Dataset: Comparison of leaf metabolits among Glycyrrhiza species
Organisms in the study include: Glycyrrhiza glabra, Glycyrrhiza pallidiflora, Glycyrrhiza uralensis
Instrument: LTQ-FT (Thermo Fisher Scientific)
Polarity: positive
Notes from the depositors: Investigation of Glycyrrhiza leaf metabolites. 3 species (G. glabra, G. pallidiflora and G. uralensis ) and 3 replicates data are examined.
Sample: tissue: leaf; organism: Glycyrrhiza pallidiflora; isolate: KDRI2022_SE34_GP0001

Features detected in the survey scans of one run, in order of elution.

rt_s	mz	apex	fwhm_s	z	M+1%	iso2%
1378	773.233	3.9e4	27	1	26	-
1378	813.280	2.0e4	11	-	-	-
1381	427.194	8.9e4	12	1	21	-
1381	380.032	7.1e4	33	1	24	-
1381	422.239	6.9e4	11	-	-	-
1381	381.115	2.7e4	8	-	-	-
1381	743.204	2.2e4	12	-	-	-
1381	405.201	2.0e4	12	-	-	-
1383	403.158	4.7e4	11	-	-	-
1383	398.202	3.8e4	13	1	24	-
1383	727.173	2.4e4	10	-	-	-
1386	308.001	5.8e4	17	-	-	-
1386	649.138	3.7e4	10	1	36	-
1386	361.147	1.9e4	6	-	-	-
1389	317.121	1.8e4	15	-	-	-
1390	411.060	2.0e4	7	-	-	-
1392	579.128	5.9e4	21	1	27	-
1392	381.116	5.5e4	13	-	-	-
1392	350.093	3.1e4	16	-	-	-
1392	707.217	2.9e4	11	1	33	-
1392	702.261	2.7e4	11	-	-	-
1393	922.278	6.1e4	10	1	44	12
1393	376.160	4.7e4	14	-	-	-
1396	349.086	4.0e4	19	-	-	-
1396	430.171	2.5e4	11	-	-	-
1397	670.235	6.4e4	15	1	38	-
1397	675.190	6.2e4	14	1	24	-
1397	344.126	5.9e4	19	1	25	-
1397	349.081	5.5e4	19	-	-	-
1397	344.131	4.2e4	19	-	-	-
1397	379.039	2.8e4	18	-	-	-
1397	691.155	2.5e4	13	-	-	-
1397	346.081	2.1e4	11	-	-	-
1397	935.382	2.1e4	17	1	57	-
1399	380.032	5.7e4	13	1	27	-
1400	395.131	6.9e4	5	-	-	-
1400	735.175	2.1e4	19	-	-	-
1400	271.189	2.0e4	10	-	-	-
1402	309.999	4.2e4	13	-	-	-
1402	940.310	3.2e4	13	1	36	-
